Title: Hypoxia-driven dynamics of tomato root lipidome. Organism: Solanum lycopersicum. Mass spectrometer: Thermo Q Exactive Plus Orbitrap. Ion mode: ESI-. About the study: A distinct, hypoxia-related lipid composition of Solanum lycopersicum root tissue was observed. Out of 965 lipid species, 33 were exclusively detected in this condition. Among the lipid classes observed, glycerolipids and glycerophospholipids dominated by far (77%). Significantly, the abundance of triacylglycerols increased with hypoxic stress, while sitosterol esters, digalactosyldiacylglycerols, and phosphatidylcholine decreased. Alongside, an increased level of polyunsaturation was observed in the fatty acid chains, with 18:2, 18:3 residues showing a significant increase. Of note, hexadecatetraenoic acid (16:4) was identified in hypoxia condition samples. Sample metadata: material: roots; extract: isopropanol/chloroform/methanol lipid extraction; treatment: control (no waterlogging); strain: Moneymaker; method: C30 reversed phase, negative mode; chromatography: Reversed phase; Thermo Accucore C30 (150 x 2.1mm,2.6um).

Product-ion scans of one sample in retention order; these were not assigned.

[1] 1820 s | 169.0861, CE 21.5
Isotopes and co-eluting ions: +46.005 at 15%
71.049 91
75.875 50
97.028 45
97.064 116
107.075 44
125.059 147
125.096 999
134.864 122
134.893 111
169.086 528

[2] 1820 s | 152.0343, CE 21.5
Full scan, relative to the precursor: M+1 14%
70.044 213
120.896 29
122.036 44
152.034 999

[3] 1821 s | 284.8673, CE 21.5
70.974 81
112.984 62
158.890 73
252.877 999

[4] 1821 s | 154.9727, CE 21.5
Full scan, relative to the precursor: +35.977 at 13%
58.990 110
60.986 255
68.994 154
112.984 999

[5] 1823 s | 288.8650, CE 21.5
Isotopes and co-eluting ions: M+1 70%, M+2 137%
70.990 53
162.888 108
256.875 999

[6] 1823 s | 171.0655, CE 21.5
68.994 139
69.047 68
74.960 302
76.956 570
109.064 109
112.984 999
127.075 827
127.112 103
134.864 80
136.890 97
171.066 567

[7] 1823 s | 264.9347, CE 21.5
69.037 971
69.041 588
75.086 72
75.895 70
76.922 70
89.937 68
96.931 64
112.984 999
168.951 153
170.947 677
229.232 77
240.208 77

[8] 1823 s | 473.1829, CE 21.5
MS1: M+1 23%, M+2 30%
68.994 102
75.909 44
77.075 48
112.984 999
265.330 43
276.322 45
340.128 51

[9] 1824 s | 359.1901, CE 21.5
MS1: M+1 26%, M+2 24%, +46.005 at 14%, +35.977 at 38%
74.067 220
79.081 195
112.985 413
129.105 172
186.185 217
233.166 999
295.182 596

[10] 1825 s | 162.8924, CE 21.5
53.004 20
91.021 19
118.991 63
119.049 70
154.125 19
162.893 999

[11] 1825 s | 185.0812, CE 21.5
71.040 62
71.045 243
71.049 159
71.052 102
84.065 66
119.954 68
123.081 77
125.096 280
140.899 779
141.091 881
156.894 999
185.081 601

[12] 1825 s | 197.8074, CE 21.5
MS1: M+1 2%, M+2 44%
103.975 42
112.984 34
160.841 101
162.838 262
197.807 999

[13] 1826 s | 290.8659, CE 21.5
70.022 112
164.888 93
258.876 999

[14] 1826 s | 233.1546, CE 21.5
112.984 110
120.081 22
137.003 25
138.999 291
144.952 21
157.885 34
158.893 20
159.893 31
188.941 90
200.866 61
200.940 80
201.864 17
201.941 104
233.156 999

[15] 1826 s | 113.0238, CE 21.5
68.994 999

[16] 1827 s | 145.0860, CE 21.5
83.049 134
99.080 69
99.924 68
100.932 384
101.059 188
115.919 999
116.919 129
116.927 40
145.086 139

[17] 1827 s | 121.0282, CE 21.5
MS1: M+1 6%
60.023 20
61.986 29
94.029 25
121.028 999

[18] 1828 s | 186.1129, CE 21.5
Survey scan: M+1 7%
59.013 22
69.916 122
69.920 110
99.925 29
112.985 34
125.096 524
142.897 113
148.865 24
153.861 24
158.892 137
186.113 999

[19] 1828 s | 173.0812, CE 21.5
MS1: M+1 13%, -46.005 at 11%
59.012 100
76.957 62
77.978 31
78.953 59
99.925 54
111.080 610
112.985 150
115.920 31
127.112 58
129.054 44
129.092 52
129.878 45
156.894 38
173.081 999

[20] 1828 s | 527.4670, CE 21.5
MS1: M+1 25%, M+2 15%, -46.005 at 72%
71.040 60
71.044 34
91.021 48
112.984 32
115.919 67
116.928 31
199.850 34
212.910 131
215.934 51
241.914 222
281.856 30
383.795 34
435.422 39
527.467 999

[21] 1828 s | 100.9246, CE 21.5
71.044 47
71.048 46
71.051 29
100.925 999

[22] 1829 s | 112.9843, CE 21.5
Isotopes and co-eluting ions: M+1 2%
68.994 999
112.984 95

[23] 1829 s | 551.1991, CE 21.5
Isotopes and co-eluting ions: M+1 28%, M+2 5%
68.994 103
112.984 999

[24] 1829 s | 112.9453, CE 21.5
68.994 999

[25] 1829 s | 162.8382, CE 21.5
53.967 17
69.915 51
69.919 119
71.012 18
91.021 17
118.991 75
119.049 54
162.838 999

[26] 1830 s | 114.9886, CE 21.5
68.994 999
71.012 113
71.049 50
97.930 58
99.924 575
114.989 94

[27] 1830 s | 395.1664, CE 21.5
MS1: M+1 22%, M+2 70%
71.045 999
71.049 588
71.052 338
233.166 480
300.845 303
313.038 263
359.190 449

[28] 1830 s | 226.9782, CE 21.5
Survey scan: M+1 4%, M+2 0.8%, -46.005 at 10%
68.994 84
112.984 999

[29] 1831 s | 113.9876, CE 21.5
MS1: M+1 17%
59.049 61
68.994 999
69.998 840
71.040 61
113.988 198

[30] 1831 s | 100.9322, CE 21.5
82.905 16
96.108 15
100.932 999

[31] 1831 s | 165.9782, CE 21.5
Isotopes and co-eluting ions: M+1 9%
77.099 14
121.029 12
122.060 16
129.833 13
134.006 16
136.871 13
165.978 999

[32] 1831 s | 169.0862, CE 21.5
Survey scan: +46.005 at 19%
71.049 76
97.064 73
123.080 65
125.060 97
125.096 999
134.864 71
134.894 84
169.086 377

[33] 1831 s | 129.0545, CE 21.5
61.987 319
85.028 999
101.024 179
129.054 255

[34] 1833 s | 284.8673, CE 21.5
112.984 49
158.888 102
252.877 999
252.904 43
284.867 41

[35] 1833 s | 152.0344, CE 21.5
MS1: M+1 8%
83.019 23
122.036 38
152.034 999

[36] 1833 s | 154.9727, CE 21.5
58.990 115
60.986 277
68.994 163
70.899 71
111.044 46
112.984 999

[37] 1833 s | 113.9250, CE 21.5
57.033 46
59.049 51
68.994 999
69.998 895
71.044 50
113.925 245

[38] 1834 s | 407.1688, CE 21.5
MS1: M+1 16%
53.009 57
112.984 999
373.192 40

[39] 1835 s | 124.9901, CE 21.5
96.959 999
124.990 953

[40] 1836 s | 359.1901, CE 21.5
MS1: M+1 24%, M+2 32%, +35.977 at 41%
53.031 155
82.976 162
112.984 530
142.898 181
182.973 179
233.166 999
295.181 568

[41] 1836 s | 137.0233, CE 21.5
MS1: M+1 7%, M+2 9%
93.033 999
93.044 176
108.021 162
137.023 929

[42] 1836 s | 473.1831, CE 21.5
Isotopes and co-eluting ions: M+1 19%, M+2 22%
71.047 125
71.050 77
112.984 999

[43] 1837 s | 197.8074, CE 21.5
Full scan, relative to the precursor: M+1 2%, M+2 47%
103.975 34
112.984 25
160.841 98
162.838 265
197.807 999

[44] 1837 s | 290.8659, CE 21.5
70.042 43
70.046 67
164.888 98
258.876 999

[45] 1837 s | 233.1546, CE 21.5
100.924 28
112.984 113
137.003 23
138.999 322
144.952 27
157.884 25
159.893 43
188.942 131
200.866 48
200.940 124
201.864 33
201.940 96
215.155 25
233.156 999

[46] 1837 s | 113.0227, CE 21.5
68.994 999

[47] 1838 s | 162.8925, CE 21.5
71.012 26
74.022 14
91.021 38
114.965 18
118.992 50
119.013 18
119.049 59
162.893 999

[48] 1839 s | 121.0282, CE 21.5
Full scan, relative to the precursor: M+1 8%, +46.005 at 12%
52.034 24
61.987 26
69.918 241
121.028 999

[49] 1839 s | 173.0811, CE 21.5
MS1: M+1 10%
59.012 93
76.957 41
78.953 96
99.925 42
111.080 438
112.984 126
116.927 46
127.111 66
129.055 47
129.091 49
129.878 37
155.886 35
156.894 34
173.081 999

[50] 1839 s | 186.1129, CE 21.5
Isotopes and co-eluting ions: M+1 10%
112.984 27
125.096 420
142.897 99
148.864 28
158.892 124
186.113 999

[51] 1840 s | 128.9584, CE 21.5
58.039 157
85.028 999
101.023 230

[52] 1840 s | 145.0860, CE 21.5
71.047 43
83.049 159
99.080 104
99.925 74
100.932 398
101.059 160
115.919 999
116.920 95
116.927 44
145.086 168

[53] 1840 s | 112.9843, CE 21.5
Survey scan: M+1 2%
68.994 999
112.984 97

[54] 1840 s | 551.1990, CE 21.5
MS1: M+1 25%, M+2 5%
68.994 106
112.984 999

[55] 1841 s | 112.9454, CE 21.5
68.994 999

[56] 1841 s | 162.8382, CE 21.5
66.894 17
69.916 130
69.920 33
91.021 22
118.991 65
119.049 72
162.838 999

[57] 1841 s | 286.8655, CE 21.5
71.039 44
71.046 121
71.049 83
71.053 46
112.984 99
160.888 102
254.875 999

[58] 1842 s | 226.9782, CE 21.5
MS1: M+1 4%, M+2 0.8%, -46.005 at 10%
68.994 77
112.984 999

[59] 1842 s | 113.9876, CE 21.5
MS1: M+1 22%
57.033 41
59.049 49
68.994 999
69.998 852
113.988 171

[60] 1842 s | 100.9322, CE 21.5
99.924 401
100.925 726
100.932 999
100.945 367
100.966 25
101.023 25
